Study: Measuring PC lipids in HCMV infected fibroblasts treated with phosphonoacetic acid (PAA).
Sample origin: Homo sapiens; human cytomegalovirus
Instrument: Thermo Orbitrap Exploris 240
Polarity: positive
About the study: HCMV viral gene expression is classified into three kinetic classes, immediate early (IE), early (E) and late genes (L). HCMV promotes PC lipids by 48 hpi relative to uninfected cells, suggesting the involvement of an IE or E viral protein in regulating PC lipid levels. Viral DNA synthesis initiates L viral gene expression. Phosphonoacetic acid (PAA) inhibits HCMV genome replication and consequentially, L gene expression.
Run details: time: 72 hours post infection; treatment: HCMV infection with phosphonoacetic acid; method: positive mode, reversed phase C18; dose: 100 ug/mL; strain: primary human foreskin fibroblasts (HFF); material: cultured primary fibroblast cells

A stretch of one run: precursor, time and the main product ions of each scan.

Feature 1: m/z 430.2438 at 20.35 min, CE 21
[158.9640,100]
[430.2434,79]
[60.0809,15]
[64.9774,10]
[122.1360,7]
[185.9460,6]
[98.9844,6]
[268.7310,5]
[148.8360,5]
[153.1196,5]

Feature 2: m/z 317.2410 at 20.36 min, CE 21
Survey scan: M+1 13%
[102.1277,100]
[89.0079,11]
[104.0867,11]
[81.1123,10]
[63.9777,10]
[222.9819,10]
[295.0851,9]
[148.8108,9]

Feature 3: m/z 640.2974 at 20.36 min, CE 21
[102.1278,100]
[240.1019,18]
[538.5401,17]
[274.0341,16]
[624.9520,16]
[103.1311,15]
[227.9761,15]
[161.0009,14]

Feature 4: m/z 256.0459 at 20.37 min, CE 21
[256.0461,100]
[194.0093,65]

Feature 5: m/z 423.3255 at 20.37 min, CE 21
[423.3248,100]
[363.7896,15]
[202.0897,8]
[381.8063,7]
[57.0699,6]
[338.2412,5]
[233.9943,5]
[327.8156,5]

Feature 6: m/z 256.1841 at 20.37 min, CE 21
[256.1841,100]
[194.0094,4]
[125.1073,1]

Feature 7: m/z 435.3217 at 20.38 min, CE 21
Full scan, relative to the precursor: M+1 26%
[435.3247,100]
[404.2770,27]
[116.9725,26]
[298.9753,25]
[118.9259,25]

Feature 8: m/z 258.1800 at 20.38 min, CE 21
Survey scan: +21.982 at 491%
[258.1790,100]
[196.0046,7]
[107.1232,3]
[170.8766,3]

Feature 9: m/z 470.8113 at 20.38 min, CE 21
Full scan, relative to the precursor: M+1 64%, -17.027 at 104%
[363.7905,100]
[328.0704,75]
[57.9823,73]
[141.1298,67]

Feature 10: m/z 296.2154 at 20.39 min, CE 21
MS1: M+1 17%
[296.2154,100]
[207.1855,42]
[125.1072,21]
[90.9766,1]
[239.1577,1]

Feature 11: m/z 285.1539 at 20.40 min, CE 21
[285.1539,100]
[243.1069,88]
[159.0132,55]
[201.0600,50]
[203.0854,40]
[116.9661,35]
[241.0914,29]
[199.0445,13]
[68.9632,11]
[217.9264,10]

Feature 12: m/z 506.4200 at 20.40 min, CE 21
[116.1068,100]
[490.6860,58]
[153.1024,56]
[115.9308,55]
[70.0526,49]

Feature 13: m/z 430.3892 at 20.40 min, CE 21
[158.9641,100]
[60.0809,21]
[64.9775,11]
[430.3900,11]
[121.8813,6]
[240.2256,6]
[157.0275,5]

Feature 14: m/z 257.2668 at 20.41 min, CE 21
[257.2668,100]
[195.0134,2]
[196.0058,2]
[66.9097,1]
[66.0996,1]

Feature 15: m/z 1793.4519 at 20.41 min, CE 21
[437.9648,100]
[952.3427,91]
[1019.9304,86]
[358.1333,85]
[635.2776,85]
[358.5609,84]
[279.6456,82]
[228.1766,80]
[212.6471,79]
[165.0887,75]

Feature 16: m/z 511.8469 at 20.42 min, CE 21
[327.2024,100]
[89.0598,74]
[229.2171,64]
[214.8865,60]
[223.8830,56]
[185.0158,56]
[198.2404,54]
[284.0684,53]

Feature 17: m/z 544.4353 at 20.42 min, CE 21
[227.0834,100]
[389.9050,65]
[173.8395,64]
[264.3145,63]
[335.8569,58]
[411.1617,58]
[306.2350,57]

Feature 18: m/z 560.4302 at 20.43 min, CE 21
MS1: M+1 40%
[170.1540,100]
[238.0067,36]
[467.7195,35]
[212.8824,33]
[214.1685,32]
[90.9386,28]

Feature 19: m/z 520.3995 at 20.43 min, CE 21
[102.1279,100]
[488.2519,100]
[129.1160,72]
[161.2001,70]
[426.2050,65]

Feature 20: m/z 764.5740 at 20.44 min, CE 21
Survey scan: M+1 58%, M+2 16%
[102.1277,100]
[764.5739,37]

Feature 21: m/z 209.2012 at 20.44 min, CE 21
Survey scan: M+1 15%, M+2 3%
[209.2010,100]
[149.0232,4]
[167.0336,1]

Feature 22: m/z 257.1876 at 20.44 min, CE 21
[257.1877,100]
[203.0849,4]
[195.0129,3]
[81.0756,1]
[53.0565,1]
[119.1100,1]
[76.8756,1]
[202.8695,1]
[144.9405,1]

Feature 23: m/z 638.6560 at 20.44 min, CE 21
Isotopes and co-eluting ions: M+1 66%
[102.1277,100]
[638.6541,28]
[565.5637,11]
[537.5372,10]
[281.2960,8]
[202.0898,8]
[299.3066,8]
[566.3383,7]
[158.8790,6]
[143.0903,6]

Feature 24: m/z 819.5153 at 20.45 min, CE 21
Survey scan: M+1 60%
[156.1747,100]
[254.0093,51]
[90.8672,51]
[451.0549,49]
[92.9202,47]
[387.8658,46]
[202.9399,44]

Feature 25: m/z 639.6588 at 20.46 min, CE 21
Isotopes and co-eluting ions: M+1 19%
[102.1276,100]
[103.1312,27]
[639.6561,26]
[145.9536,18]
[278.1359,15]
[134.0105,15]
[136.9259,15]
[133.1537,14]
[613.1287,14]
[131.9568,14]

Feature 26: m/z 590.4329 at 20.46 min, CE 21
[102.1277,100]
[590.4310,28]
[543.4656,14]
[572.0667,13]
[188.0653,13]
[330.8445,13]
[535.3847,12]
[257.9861,12]
[269.2284,11]
[127.9769,11]

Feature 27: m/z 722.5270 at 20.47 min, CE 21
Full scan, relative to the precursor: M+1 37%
[722.5266,100]
[663.4531,32]
[607.3909,27]
[551.3285,18]
[495.2637,11]
[218.1100,3]
[546.5861,3]
[88.9010,2]

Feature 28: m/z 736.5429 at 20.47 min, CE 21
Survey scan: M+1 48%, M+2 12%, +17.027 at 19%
[736.5421,100]
[607.3919,11]
[663.4521,11]
[551.3265,10]
[495.2632,4]
[188.1725,3]
[86.0904,3]
[214.1656,3]
[362.7757,3]
[277.1211,3]

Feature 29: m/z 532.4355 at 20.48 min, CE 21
[142.1226,100]
[489.7779,30]
[142.1589,29]
[253.2135,26]
[292.3120,25]
[386.6679,25]

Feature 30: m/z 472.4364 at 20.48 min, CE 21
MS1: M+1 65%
[102.1278,100]
[106.5923,34]
[66.5460,34]
[408.6183,32]
[54.6209,31]
[422.6430,31]
[84.3850,27]
[75.8447,26]

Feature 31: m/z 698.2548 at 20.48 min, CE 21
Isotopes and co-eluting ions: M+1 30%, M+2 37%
[698.2567,100]
[221.0845,54]
[239.0951,35]
[225.0435,32]
[295.1022,30]
[369.1218,29]
[74.0964,21]
[202.2213,21]
[256.8182,19]
[305.0882,19]

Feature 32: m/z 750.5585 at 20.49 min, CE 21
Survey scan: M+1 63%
[88.1121,100]
[750.5583,55]
[663.4539,1]

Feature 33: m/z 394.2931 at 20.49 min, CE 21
[209.1174,100]
[150.0267,49]
[394.2961,38]
[118.1035,35]
[281.8508,30]
[151.0282,27]
[235.9997,27]

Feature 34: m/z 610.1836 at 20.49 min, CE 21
[610.1832,100]
[355.0701,69]
[299.0611,17]
[74.0963,13]
[537.5355,13]
[299.3044,12]
[415.0381,12]
[369.9712,10]
[565.5667,9]
[132.8431,9]

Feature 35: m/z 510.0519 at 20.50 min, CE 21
[467.3109,100]
[448.1308,93]
[156.1034,89]
[100.0444,85]

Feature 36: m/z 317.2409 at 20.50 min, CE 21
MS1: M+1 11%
[102.1277,100]
[282.7333,12]
[104.8472,12]
[182.9522,11]

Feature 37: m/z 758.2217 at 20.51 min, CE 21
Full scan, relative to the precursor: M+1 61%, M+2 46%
[758.2210,100]
[299.0614,26]
[359.0283,21]
[355.0695,17]
[415.0380,14]
[281.0508,14]
[429.0885,13]
[149.0447,13]
[341.0183,9]
[503.1085,8]

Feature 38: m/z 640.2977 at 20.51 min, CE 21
[102.1276,100]
[102.1235,22]
[103.1312,16]
[499.4634,15]
[204.8441,15]
[218.8640,15]
[211.7826,15]
[200.9739,15]
[214.9310,15]
[69.9292,14]

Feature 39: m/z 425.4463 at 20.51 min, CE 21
[365.7903,100]
[383.8008,81]
[202.0900,73]
[327.0541,50]
[238.2495,47]

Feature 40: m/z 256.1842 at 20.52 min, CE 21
[256.1841,100]
[194.0091,4]
[125.1072,1]
[174.1064,1]

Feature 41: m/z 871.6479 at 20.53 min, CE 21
[209.2011,100]
[603.3516,11]
[518.7644,11]
[114.0560,10]
[276.0227,9]
[206.0563,9]
[411.9362,8]

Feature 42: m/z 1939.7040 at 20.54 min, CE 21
[206.4198,100]
[491.2863,94]
[1786.7225,92]
[828.8511,92]
[239.8310,84]
[624.9934,84]
[253.6956,84]
[215.7550,82]
[292.3236,80]
[431.4658,74]

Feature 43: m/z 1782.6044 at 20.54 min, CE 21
[975.5624,100]
[913.3400,98]
[833.7087,95]
[501.9423,90]
[1499.4459,89]
[429.8674,86]
[320.0258,84]
[487.5961,81]
[362.0422,80]
[182.9611,77]

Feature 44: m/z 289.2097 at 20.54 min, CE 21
[88.1121,100]
[64.9277,14]
[233.0780,13]
[110.1462,12]
[117.8713,12]
[166.1754,11]

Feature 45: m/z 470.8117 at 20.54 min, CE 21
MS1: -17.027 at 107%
[88.1120,100]
[68.0467,99]
[408.7879,99]
[83.9907,97]
[331.2415,89]
[50.9308,88]
[209.1346,87]
[304.1161,85]
[71.9328,84]

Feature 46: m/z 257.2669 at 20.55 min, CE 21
[257.2668,100]
[195.0126,2]
[196.0044,1]
[56.9332,1]
[67.0373,1]

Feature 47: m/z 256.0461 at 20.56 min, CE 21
[256.0461,100]
[194.0092,65]
[125.1072,8]

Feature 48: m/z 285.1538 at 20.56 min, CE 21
[285.1541,100]
[243.1069,69]
[159.0131,65]
[201.0600,43]
[116.9662,37]
[241.0910,30]
[186.0180,8]
[67.0673,7]

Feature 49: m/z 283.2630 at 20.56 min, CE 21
[283.2629,100]
[241.1112,9]
[60.0229,6]

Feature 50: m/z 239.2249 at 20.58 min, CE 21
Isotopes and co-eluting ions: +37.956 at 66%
[102.1277,100]

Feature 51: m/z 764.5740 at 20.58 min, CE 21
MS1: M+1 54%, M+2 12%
[102.1278,100]
[103.1312,41]
[81.8919,16]
[396.4789,14]

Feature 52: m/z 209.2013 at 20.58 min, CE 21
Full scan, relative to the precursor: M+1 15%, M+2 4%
[209.2009,100]
[149.0232,4]

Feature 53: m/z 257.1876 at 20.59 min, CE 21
[257.1875,100]
[195.0129,3]
[173.0286,1]
[196.0052,1]
[169.9860,1]
[69.8910,1]

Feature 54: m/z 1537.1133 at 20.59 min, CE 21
[1443.1862,100]
[578.6920,84]
[731.6973,82]
[318.2046,81]
[561.3584,81]
[1404.5760,81]
[670.4935,80]
[604.9452,79]
[316.7471,79]
[220.0652,79]

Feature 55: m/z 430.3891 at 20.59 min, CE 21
[158.9640,100]
[60.0809,12]
[64.9775,11]
[95.0215,7]
[205.1858,6]
[161.1766,6]
[108.9852,6]
[430.3854,6]
[223.8887,6]
[150.1006,6]

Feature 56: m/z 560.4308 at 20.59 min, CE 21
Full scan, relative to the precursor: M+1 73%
[170.1537,100]
[102.1276,51]
[158.9642,48]
[376.3516,42]
[70.0005,42]
[365.3596,40]
[161.1826,37]

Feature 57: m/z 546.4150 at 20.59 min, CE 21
[156.1384,100]
[108.9891,36]
[337.3099,28]

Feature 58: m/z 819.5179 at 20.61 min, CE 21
[156.1745,100]
[275.7466,53]
[103.9711,51]
[575.1822,50]
[90.1274,50]
[575.6803,49]
[117.9795,44]

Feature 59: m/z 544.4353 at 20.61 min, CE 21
[227.0836,100]
[154.1598,60]
[405.4197,57]
[62.0605,55]
[401.7964,42]

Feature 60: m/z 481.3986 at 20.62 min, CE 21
[363.7897,100]
[422.8395,72]
[381.8011,26]
[318.7914,21]
[440.8496,8]
[423.8468,6]
[319.7991,6]
[328.2379,5]
[154.0894,5]
[300.9661,4]

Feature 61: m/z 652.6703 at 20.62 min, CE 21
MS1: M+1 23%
[88.1121,100]
[652.6702,37]
[565.5666,9]
[72.9632,7]
[413.1667,7]
[285.1889,7]
[534.9020,7]
[566.1288,6]
[267.0434,6]
[87.0581,6]

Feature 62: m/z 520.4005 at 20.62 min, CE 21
[102.1279,100]
[192.8394,74]
[69.0377,70]
[136.9615,68]
[259.8893,67]

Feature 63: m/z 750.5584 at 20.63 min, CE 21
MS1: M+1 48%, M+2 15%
[88.1120,100]
[750.5581,56]
[607.3900,1]

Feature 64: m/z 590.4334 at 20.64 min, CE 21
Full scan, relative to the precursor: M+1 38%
[102.1277,100]
[590.4301,21]
[236.1264,12]

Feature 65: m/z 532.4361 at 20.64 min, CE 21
[142.1226,100]
[208.5510,26]
[82.5589,23]
[76.0562,22]

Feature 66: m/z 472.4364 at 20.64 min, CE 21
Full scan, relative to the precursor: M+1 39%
[102.1277,100]
[202.0897,83]
[113.1171,48]
[87.8685,44]
[264.9343,42]
[258.9914,42]
[326.0523,41]
[55.8901,40]
[77.9227,40]
[88.1121,39]

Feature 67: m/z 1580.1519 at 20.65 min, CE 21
[557.2422,100]
[1092.0886,96]
[1104.4330,93]
[536.7672,85]
[193.4995,80]
[207.4292,78]
[1025.0233,74]
[307.6877,71]
[328.1363,66]
[261.4003,66]

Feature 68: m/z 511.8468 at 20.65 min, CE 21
[133.0860,100]
[327.2018,81]
[186.9031,73]
[89.0597,66]
[379.2545,65]
[320.7756,65]
[313.2107,64]
[119.1086,59]

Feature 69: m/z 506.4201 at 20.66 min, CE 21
[296.0303,100]
[101.8696,91]
[488.2008,89]
[397.8607,88]
[186.0927,85]

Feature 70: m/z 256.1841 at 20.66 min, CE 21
[256.1841,100]
[194.0092,4]
[125.1073,1]

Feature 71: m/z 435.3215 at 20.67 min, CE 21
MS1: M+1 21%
[435.3248,100]
[325.0499,36]
[59.0469,32]
[163.1488,28]

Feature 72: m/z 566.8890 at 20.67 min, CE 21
[300.3097,100]
[282.2797,77]
[158.9640,76]
[283.2824,73]
[327.3372,72]
[328.3410,49]
[170.2135,47]
[103.9780,47]
[430.9136,44]
[299.3058,43]

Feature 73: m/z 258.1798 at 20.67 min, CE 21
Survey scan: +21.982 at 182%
[258.1789,100]
[196.0051,9]
[212.0860,4]
[62.9058,4]
[161.9262,4]
[153.1116,3]

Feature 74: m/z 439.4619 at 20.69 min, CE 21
[413.2253,100]
[311.2316,92]
[61.9616,88]
[74.9029,86]
[144.9302,80]

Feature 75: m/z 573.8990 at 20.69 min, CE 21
[236.1076,100]
[393.8781,99]
[377.6003,98]
[222.5151,88]

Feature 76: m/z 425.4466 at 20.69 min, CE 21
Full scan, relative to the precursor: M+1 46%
[365.7888,100]
[105.0382,67]
[309.6648,64]
[187.7718,63]
[320.0876,60]
[309.6872,59]
[281.3288,56]
[64.0345,56]
[146.1327,55]
[256.9141,54]

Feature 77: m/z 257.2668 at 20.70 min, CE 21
[257.2669,100]
[195.0131,3]
[130.9819,2]
[196.0057,1]
[240.2008,1]
[101.1109,1]
[124.0356,1]
[93.9969,1]
[109.9921,1]

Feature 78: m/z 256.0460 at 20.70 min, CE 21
[256.0460,100]
[194.0092,64]
[125.1073,10]

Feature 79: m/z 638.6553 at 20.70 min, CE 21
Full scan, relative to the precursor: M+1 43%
[102.1277,100]
[202.2147,14]
[444.5807,13]
[493.6080,12]
[118.4665,12]
[73.0061,12]

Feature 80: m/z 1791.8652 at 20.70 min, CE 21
[203.0853,100]
[168.7135,24]
[748.2197,23]
[334.1566,22]
[183.4112,20]
[240.3440,20]
[760.2103,20]
[742.5785,18]
[759.6725,18]
[426.0088,18]

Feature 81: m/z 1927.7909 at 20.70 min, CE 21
[301.0104,100]
[164.6441,94]
[1190.0922,89]
[204.9355,86]
[525.7826,81]
[198.0322,81]
[606.2858,81]
[488.9930,80]
[744.2838,80]

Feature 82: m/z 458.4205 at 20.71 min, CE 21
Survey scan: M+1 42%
[88.1122,100]
[346.9239,75]
[158.8892,70]
[92.0240,69]

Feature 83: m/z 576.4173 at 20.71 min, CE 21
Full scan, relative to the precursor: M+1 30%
[88.1121,100]
[102.1276,77]
[576.4182,50]
[61.0771,16]

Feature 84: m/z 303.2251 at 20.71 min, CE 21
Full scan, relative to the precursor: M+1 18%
[102.1277,100]
[88.1122,11]
[164.0911,6]
[198.8981,6]

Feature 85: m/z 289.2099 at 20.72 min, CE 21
[88.1121,100]
[96.0031,12]
[81.0236,10]

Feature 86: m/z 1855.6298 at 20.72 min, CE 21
[229.9161,100]
[550.9239,95]
[260.2069,93]
[309.9428,92]
[569.8441,88]
[839.3090,88]
[1073.5259,88]
[1423.1508,87]

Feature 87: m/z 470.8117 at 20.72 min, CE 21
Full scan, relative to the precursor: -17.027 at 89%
[408.7882,100]
[363.7904,95]
[346.0076,94]
[366.8757,93]
[133.9187,87]
[57.0586,86]
[88.1061,85]
[244.7785,84]
[175.0205,79]

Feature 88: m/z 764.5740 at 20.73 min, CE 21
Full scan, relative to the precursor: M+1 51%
[102.1276,100]
[764.5737,36]
[607.3906,1]
[663.4533,1]

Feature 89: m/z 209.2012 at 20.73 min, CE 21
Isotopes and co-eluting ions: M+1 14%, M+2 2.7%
[209.2009,100]
[149.0233,4]
[167.0339,1]

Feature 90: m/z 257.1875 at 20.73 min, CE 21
[257.1875,100]
[195.0133,2]
[196.0060,1]
[106.1179,1]
[125.1081,1]
[250.9812,1]
[67.9579,1]
[110.1517,1]
[141.1559,1]
[102.1323,1]

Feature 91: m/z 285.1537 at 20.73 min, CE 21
[285.1537,100]
[243.1072,84]
[159.0131,65]
[201.0598,61]
[116.9661,37]
[241.0917,32]
[141.0687,9]
[74.0484,7]
[159.0555,7]

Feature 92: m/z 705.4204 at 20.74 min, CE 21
[105.8929,100]
[346.4277,95]
[623.5712,95]
[439.9353,93]
[233.0715,92]
[189.1256,91]
[84.8936,90]
[148.1317,88]

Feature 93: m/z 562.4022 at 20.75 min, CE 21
[88.1120,100]
[562.4025,21]
[496.1888,18]
[68.9976,16]
[80.0561,15]
[116.1237,15]

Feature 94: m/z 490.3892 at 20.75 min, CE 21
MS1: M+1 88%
[100.1120,100]
[378.1904,67]
[200.2522,45]
[155.8157,43]
[136.1033,40]

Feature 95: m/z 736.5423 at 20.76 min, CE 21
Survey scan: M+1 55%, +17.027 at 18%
[736.5427,100]
[663.4498,17]
[607.3903,9]
[551.3274,5]
[495.2655,4]
[235.8590,3]
[137.1591,3]
[215.0386,3]
[105.9025,3]
[87.9892,3]

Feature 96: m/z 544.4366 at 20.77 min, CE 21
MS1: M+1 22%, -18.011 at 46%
[227.0833,100]
[88.1121,76]
[301.6691,70]
[507.8874,61]
[167.9936,59]
[413.8672,56]
[357.8926,53]
[81.0955,53]
[81.0493,52]
[85.0418,52]

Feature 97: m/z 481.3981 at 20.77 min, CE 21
[363.7899,100]
[422.8394,61]
[381.8000,40]
[318.7920,27]
[283.1746,16]
[319.8001,8]
[133.0861,7]
[440.8480,7]
[423.8458,6]
[336.8027,4]

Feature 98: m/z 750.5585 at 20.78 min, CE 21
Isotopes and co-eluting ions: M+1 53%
[88.1120,100]
[750.5580,61]
[663.4529,1]

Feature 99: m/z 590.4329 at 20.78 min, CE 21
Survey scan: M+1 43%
[102.1278,100]
[590.4290,31]
[571.4420,17]
[431.0269,17]
[484.4751,16]
[587.1235,16]
[257.2776,15]
[295.2957,15]

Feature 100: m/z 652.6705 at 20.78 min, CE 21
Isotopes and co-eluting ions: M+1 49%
[88.1120,100]
[652.6713,33]
[104.0462,7]
[349.9583,7]
[79.9191,6]
[573.3655,6]
[291.1960,6]
[339.7148,6]
[82.0147,5]

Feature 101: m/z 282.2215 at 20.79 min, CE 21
[282.2217,100]
[124.0596,4]
[177.0767,3]

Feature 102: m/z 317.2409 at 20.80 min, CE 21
[102.1276,100]
[216.0215,10]
[179.8896,9]
[83.9799,9]
[130.1395,7]

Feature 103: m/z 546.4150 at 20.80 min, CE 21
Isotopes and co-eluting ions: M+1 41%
[156.1384,100]
[102.1275,49]
[525.0111,41]
[84.0472,37]
[101.1078,34]
[106.1154,29]
[111.9622,28]

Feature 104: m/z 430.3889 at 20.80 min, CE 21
[158.9640,100]
[64.9774,14]
[60.0809,11]
[430.3894,8]
[98.9843,8]
[254.1306,6]
[186.1879,6]
[342.0147,6]
[353.1490,5]
[275.8014,5]

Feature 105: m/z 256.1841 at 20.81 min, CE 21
[256.1841,100]
[194.0092,4]
[157.0794,1]

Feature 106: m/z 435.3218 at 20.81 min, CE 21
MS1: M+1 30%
[435.3252,100]
[311.7155,26]
[106.0193,25]
[57.0435,23]
[213.1098,23]
[55.0433,22]

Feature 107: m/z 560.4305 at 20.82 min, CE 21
[170.1544,100]
[351.8040,48]
[59.9917,45]
[140.8335,42]
[126.9453,41]
[142.8463,40]

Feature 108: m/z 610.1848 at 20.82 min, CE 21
[610.1841,100]
[355.0702,92]
[239.0948,13]
[73.0470,13]
[200.1001,12]
[473.9229,12]
[239.9800,11]
[118.9318,11]
[151.9579,10]
[214.2485,10]

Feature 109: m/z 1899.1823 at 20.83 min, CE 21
[1705.9598,100]
[1438.7134,94]
[791.6201,93]
[286.2295,93]
[558.3593,89]
[150.0566,84]

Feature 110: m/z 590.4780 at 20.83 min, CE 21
[102.1277,100]
[79.9464,15]
[400.8842,13]
[199.1277,13]
[158.8350,11]
[90.1233,11]
[331.8468,11]

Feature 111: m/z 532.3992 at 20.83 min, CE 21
[142.1224,100]
[128.8310,17]
[231.1234,16]
[422.0510,15]
[101.0120,15]

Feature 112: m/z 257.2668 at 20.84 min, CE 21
[257.2668,100]
[195.0124,3]
[196.0053,1]
[137.8248,1]
[194.0090,1]
[206.2497,1]
[180.0983,1]
[98.1312,1]

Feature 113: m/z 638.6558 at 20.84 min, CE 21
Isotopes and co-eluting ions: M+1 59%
[102.1277,100]
[638.6557,21]
[565.5689,15]
[537.5372,11]
[515.3170,6]
[526.7673,6]
[511.7582,6]
[174.9153,5]
[113.0352,5]
[497.5234,5]

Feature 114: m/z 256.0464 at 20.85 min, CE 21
[256.0460,100]
[194.0093,58]
[174.1058,10]
[88.0757,8]

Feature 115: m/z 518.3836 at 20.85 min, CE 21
[128.1069,100]
[128.0893,25]
[71.0187,24]
[179.0421,23]

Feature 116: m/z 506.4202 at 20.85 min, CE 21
[116.1069,100]
[254.3132,44]
[291.7478,42]
[56.0486,36]

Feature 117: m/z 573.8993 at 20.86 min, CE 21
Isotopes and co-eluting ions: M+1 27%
[123.8711,100]
[230.9464,98]
[102.1278,94]
[228.2581,91]

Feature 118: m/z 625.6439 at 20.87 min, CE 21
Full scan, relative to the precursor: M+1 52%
[88.1121,100]
[625.6384,56]
[569.3167,25]
[258.8417,24]
[566.5666,23]
[139.9839,20]
[193.0694,19]
[292.7367,19]
[121.8958,18]
[71.9899,17]
